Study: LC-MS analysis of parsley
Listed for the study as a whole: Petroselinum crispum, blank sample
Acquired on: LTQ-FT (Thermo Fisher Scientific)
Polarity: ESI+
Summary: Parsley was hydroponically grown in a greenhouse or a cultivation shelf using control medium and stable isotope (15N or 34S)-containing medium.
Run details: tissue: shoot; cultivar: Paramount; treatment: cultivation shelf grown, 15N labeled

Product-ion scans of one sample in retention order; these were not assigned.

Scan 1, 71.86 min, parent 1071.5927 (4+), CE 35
[
490.479 , 16
508.756 , 15
652.088 , 9
759.349 , 29
777.313 , 21
805.496 , 12
869.271 , 12
893.925 , 16
899.728 , 15
908.186 , 55
909.639 , 9
961.714 , 18
993.172 , 19
1035.583 , 29
1052.991 , 47
1234.668 , 100
1292.439 , 29
1364.676 , 33
1498.555 , 20
1740.846 , 16
]

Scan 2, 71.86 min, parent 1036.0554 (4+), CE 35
[
438.903 , 31
621.764 , 53
628.477 , 47
649.462 , 48
676.564 , 64
711.415 , 37
712.588 , 31
779.591 , 39
802.664 , 31
841.467 , 100
855.373 , 25
871.408 , 78
873.818 , 28
881.462 , 58
907.447 , 37
945.495 , 28
974.001 , 26
995.302 , 28
1003.393 , 45
1017.405 , 59
1018.193 , 36
1075.559 , 28
1153.345 , 50
1259.797 , 86
1268.771 , 34
1282.528 , 39
]

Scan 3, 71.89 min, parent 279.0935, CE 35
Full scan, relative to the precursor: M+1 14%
[
201.010 , 100
219.201 , 24
223.142 , 4
235.082 , 3
]

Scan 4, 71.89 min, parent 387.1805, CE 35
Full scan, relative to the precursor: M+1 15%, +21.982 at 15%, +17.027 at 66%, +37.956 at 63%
[
118.981 , 25
126.978 , 32
135.135 , 6
136.943 , 9
144.960 , 7
183.011 , 2
196.987 , 4
201.081 , 36
213.143 , 2
217.219 , 4
222.876 , 4
233.010 , 8
245.016 , 5
256.060 , 2
258.239 , 4
259.138 , 2
263.139 , 38
265.127 , 26
270.115 , 5
277.248 , 3
281.133 , 100
302.274 , 3
314.303 , 8
324.344 , 6
326.293 , 7
329.337 , 6
337.118 , 2
341.425 , 11
342.349 , 3
343.060 , 2
351.417 , 2
354.763 , 3
356.403 , 3
369.338 , 37
377.405 , 2
378.285 , 3
]

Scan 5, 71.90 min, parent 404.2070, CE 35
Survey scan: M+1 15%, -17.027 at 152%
[
290.174 , 2
324.833 , 2
327.283 , 3
341.245 , 10
344.675 , 3
355.302 , 22
359.189 , 2
362.325 , 3
363.399 , 2
368.343 , 3
369.296 , 5
374.456 , 3
376.187 , 6
385.215 , 9
387.261 , 100
395.212 , 4
]

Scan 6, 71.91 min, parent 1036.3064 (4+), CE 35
[
387.422 , 22
484.399 , 22
585.655 , 30
711.396 , 27
779.375 , 64
802.959 , 34
819.304 , 14
824.323 , 17
873.434 , 65
876.771 , 34
922.432 , 34
946.108 , 63
947.155 , 28
968.120 , 22
995.317 , 52
1017.739 , 100
1018.762 , 26
1020.244 , 18
1021.776 , 18
1074.693 , 42
1075.855 , 20
1111.708 , 20
1125.277 , 79
1145.049 , 59
1186.295 , 38
1189.026 , 14
1218.297 , 32
]

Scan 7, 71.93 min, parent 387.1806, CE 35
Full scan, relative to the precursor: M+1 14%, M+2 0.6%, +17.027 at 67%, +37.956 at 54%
[
118.939 , 28
126.976 , 48
136.966 , 16
145.023 , 11
157.040 , 2
178.871 , 4
201.043 , 44
203.106 , 3
223.208 , 4
231.147 , 2
233.043 , 17
245.140 , 18
254.989 , 3
263.052 , 44
265.076 , 34
281.119 , 100
293.273 , 2
298.305 , 2
327.018 , 3
345.304 , 4
354.997 , 3
368.358 , 22
369.213 , 26
377.751 , 2
]

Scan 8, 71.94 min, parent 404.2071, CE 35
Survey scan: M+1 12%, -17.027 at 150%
[
277.299 , 4
302.207 , 3
336.998 , 4
341.376 , 14
344.331 , 3
355.197 , 16
363.220 , 3
372.088 , 3
376.222 , 8
381.774 , 3
385.144 , 7
387.282 , 100
]

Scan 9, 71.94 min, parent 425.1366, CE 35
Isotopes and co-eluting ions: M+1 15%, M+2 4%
[
132.967 , 5
146.991 , 6
182.780 , 6
223.150 , 4
245.255 , 7
247.016 , 7
267.095 , 5
287.269 , 6
298.096 , 6
300.369 , 7
323.206 , 7
326.366 , 10
329.392 , 4
334.126 , 11
342.170 , 3
353.096 , 4
356.811 , 6
365.027 , 13
374.418 , 14
375.407 , 4
378.221 , 19
379.188 , 23
381.345 , 13
384.199 , 8
388.991 , 23
390.282 , 7
392.884 , 5
396.004 , 8
396.752 , 5
406.312 , 31
407.346 , 100
408.140 , 4
413.361 , 6
416.391 , 7
]

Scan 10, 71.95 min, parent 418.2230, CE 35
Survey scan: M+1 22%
[
266.980 , 3
281.155 , 5
369.240 , 5
387.195 , 100
]

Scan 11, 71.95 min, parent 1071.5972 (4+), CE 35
[
513.356 , 43
579.185 , 29
784.293 , 49
805.002 , 69
844.616 , 34
873.474 , 44
890.620 , 26
908.506 , 62
975.529 , 36
1027.616 , 29
1053.049 , 21
1053.848 , 75
1259.363 , 61
1260.381 , 28
1292.912 , 100
1300.368 , 57
1611.329 , 23
]

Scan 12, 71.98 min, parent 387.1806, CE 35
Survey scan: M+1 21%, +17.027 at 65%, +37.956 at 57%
[
118.913 , 31
126.996 , 36
137.046 , 10
144.978 , 12
172.962 , 2
201.140 , 28
203.176 , 3
221.141 , 3
223.029 , 5
233.048 , 19
245.032 , 20
263.052 , 56
265.085 , 28
275.231 , 2
281.076 , 100
327.114 , 7
340.254 , 5
345.265 , 3
355.054 , 4
368.320 , 9
369.221 , 27
]

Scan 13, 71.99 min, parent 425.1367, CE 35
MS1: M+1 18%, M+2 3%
[
172.989 , 7
218.928 , 6
225.221 , 6
228.064 , 6
243.281 , 11
246.226 , 15
256.254 , 9
270.215 , 3
275.139 , 5
283.122 , 10
297.325 , 7
317.206 , 10
328.278 , 6
331.409 , 17
333.234 , 8
338.419 , 7
339.118 , 6
340.269 , 6
346.738 , 10
351.416 , 15
364.062 , 5
377.960 , 9
379.033 , 9
381.085 , 6
389.053 , 15
406.293 , 42
407.360 , 100
415.335 , 11
416.229 , 4
418.295 , 18
]

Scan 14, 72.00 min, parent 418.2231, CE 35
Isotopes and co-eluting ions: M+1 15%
[
267.057 , 4
281.148 , 8
369.237 , 8
387.072 , 100
399.271 , 2
400.233 , 3
]

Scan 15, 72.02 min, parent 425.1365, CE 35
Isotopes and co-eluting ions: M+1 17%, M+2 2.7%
[
144.915 , 10
148.028 , 8
175.030 , 20
176.024 , 7
211.241 , 6
212.994 , 6
214.089 , 8
232.999 , 9
238.967 , 6
242.061 , 11
251.260 , 7
277.228 , 10
280.115 , 7
283.276 , 27
295.109 , 6
297.310 , 10
298.854 , 4
305.323 , 6
306.360 , 8
307.856 , 6
311.220 , 11
337.712 , 8
351.341 , 6
365.089 , 17
366.297 , 8
378.319 , 20
379.194 , 38
384.204 , 6
389.257 , 9
396.335 , 6
405.405 , 4
406.317 , 47
407.405 , 100
415.304 , 26
416.504 , 5
]

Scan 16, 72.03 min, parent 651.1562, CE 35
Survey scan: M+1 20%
[
271.150 , 100
403.312 , 2
433.113 , 5
475.204 , 3
519.158 , 72
565.231 , 5
]

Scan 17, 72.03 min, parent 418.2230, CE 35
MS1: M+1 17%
[
267.134 , 3
281.133 , 6
369.279 , 5
387.212 , 100
]

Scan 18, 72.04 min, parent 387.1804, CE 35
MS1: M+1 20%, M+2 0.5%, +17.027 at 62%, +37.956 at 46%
[
118.994 , 35
119.992 , 12
126.923 , 72
128.035 , 11
135.074 , 2
136.897 , 12
144.974 , 17
145.928 , 2
185.154 , 3
201.082 , 29
202.057 , 10
203.104 , 2
215.208 , 4
223.153 , 4
224.121 , 3
233.100 , 26
234.163 , 16
245.066 , 17
246.133 , 7
263.054 , 64
264.078 , 31
265.118 , 33
266.027 , 21
269.178 , 3
281.064 , 100
282.058 , 61
306.819 , 7
314.189 , 3
327.968 , 5
342.019 , 3
342.969 , 4
347.270 , 3
369.277 , 19
370.299 , 12
371.267 , 3
379.114 , 3
]

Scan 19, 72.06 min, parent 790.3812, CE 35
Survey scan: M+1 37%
[
287.224 , 29
330.178 , 35
364.302 , 31
403.406 , 35
557.542 , 54
565.414 , 40
658.790 , 58
665.407 , 43
667.178 , 88
732.527 , 43
737.123 , 54
742.389 , 47
757.783 , 43
771.445 , 100
]

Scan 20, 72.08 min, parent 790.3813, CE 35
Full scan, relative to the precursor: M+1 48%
[
416.301 , 70
436.244 , 48
439.293 , 28
566.636 , 89
655.454 , 34
656.854 , 37
663.695 , 28
669.365 , 34
694.556 , 28
740.868 , 62
749.354 , 29
755.288 , 37
756.953 , 59
757.891 , 100
766.705 , 48
771.442 , 50
772.210 , 34
773.051 , 39
774.236 , 89
781.597 , 47
]

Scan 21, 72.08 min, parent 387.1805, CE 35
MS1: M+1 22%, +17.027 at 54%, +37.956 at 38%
[
118.977 , 42
119.935 , 8
126.980 , 65
128.015 , 8
134.925 , 2
136.957 , 11
144.951 , 11
173.080 , 4
201.092 , 22
202.038 , 13
203.088 , 7
214.838 , 5
223.033 , 3
233.086 , 18
234.073 , 10
245.000 , 13
246.009 , 8
263.000 , 55
264.049 , 27
265.167 , 27
266.151 , 9
281.032 , 100
282.169 , 46
346.424 , 3
353.746 , 2
369.219 , 11
370.178 , 10
]

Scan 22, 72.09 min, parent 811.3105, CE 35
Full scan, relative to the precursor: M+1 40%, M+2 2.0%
[
295.106 , 33
425.357 , 55
498.389 , 25
519.512 , 25
647.532 , 23
648.794 , 50
679.087 , 28
775.214 , 33
793.648 , 100
]

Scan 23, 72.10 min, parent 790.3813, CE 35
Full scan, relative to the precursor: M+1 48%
[
266.172 , 57
384.734 , 38
440.998 , 38
459.806 , 48
506.222 , 79
540.433 , 87
545.319 , 71
591.445 , 43
603.502 , 48
629.504 , 48
632.235 , 54
653.416 , 67
669.991 , 90
678.587 , 100
701.745 , 67
730.895 , 43
772.037 , 48
773.548 , 48
]

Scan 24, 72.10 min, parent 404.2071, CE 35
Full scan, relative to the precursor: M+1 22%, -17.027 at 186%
[
262.309 , 2
295.159 , 2
341.288 , 4
345.063 , 4
368.041 , 2
373.014 , 17
377.317 , 3
382.305 , 3
387.140 , 62
388.237 , 100
395.951 , 4
]

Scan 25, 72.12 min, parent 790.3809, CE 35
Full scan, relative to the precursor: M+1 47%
[
287.092 , 18
404.386 , 11
490.973 , 13
558.520 , 12
594.771 , 16
609.293 , 13
613.483 , 26
627.387 , 11
628.987 , 12
645.024 , 15
652.258 , 21
692.228 , 21
754.376 , 13
767.312 , 22
771.521 , 26
772.567 , 100
]

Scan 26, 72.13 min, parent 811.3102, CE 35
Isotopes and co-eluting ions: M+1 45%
[
369.299 , 28
439.808 , 26
512.281 , 55
550.377 , 33
551.729 , 28
553.164 , 23
647.492 , 68
675.403 , 37
713.427 , 28
731.887 , 50
751.215 , 33
756.388 , 100
775.642 , 51
783.981 , 33
785.872 , 28
792.404 , 33
793.544 , 32
]

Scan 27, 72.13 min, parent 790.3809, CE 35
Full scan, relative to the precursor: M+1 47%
[
387.222 , 32
406.087 , 32
583.176 , 23
588.890 , 28
591.454 , 21
598.998 , 30
622.413 , 30
628.634 , 30
681.521 , 25
694.044 , 25
705.900 , 30
713.565 , 25
726.416 , 21
744.837 , 23
773.535 , 100
]

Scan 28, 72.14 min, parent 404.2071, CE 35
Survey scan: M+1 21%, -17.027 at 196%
[
155.089 , 3
189.104 , 5
265.138 , 3
284.987 , 4
327.099 , 5
345.307 , 2
346.267 , 2
359.254 , 6
363.696 , 6
373.181 , 26
377.298 , 4
387.371 , 84
388.225 , 100
]

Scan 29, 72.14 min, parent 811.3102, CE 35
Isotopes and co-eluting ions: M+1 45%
[
275.240 , 37
425.136 , 100
453.386 , 56
557.479 , 30
587.740 , 47
597.970 , 24
647.309 , 50
664.283 , 44
671.567 , 38
677.471 , 63
683.360 , 37
692.304 , 37
748.402 , 44
752.055 , 34
772.099 , 37
791.372 , 89
794.698 , 87
]

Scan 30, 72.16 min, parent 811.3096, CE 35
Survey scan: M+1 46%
[
425.347 , 100
484.443 , 50
498.359 , 59
519.364 , 50
568.687 , 46
609.288 , 65
614.716 , 87
648.588 , 42
679.297 , 74
694.527 , 42
765.214 , 46
769.471 , 34
774.665 , 99
775.634 , 42
779.375 , 42
784.170 , 63
785.057 , 46
]
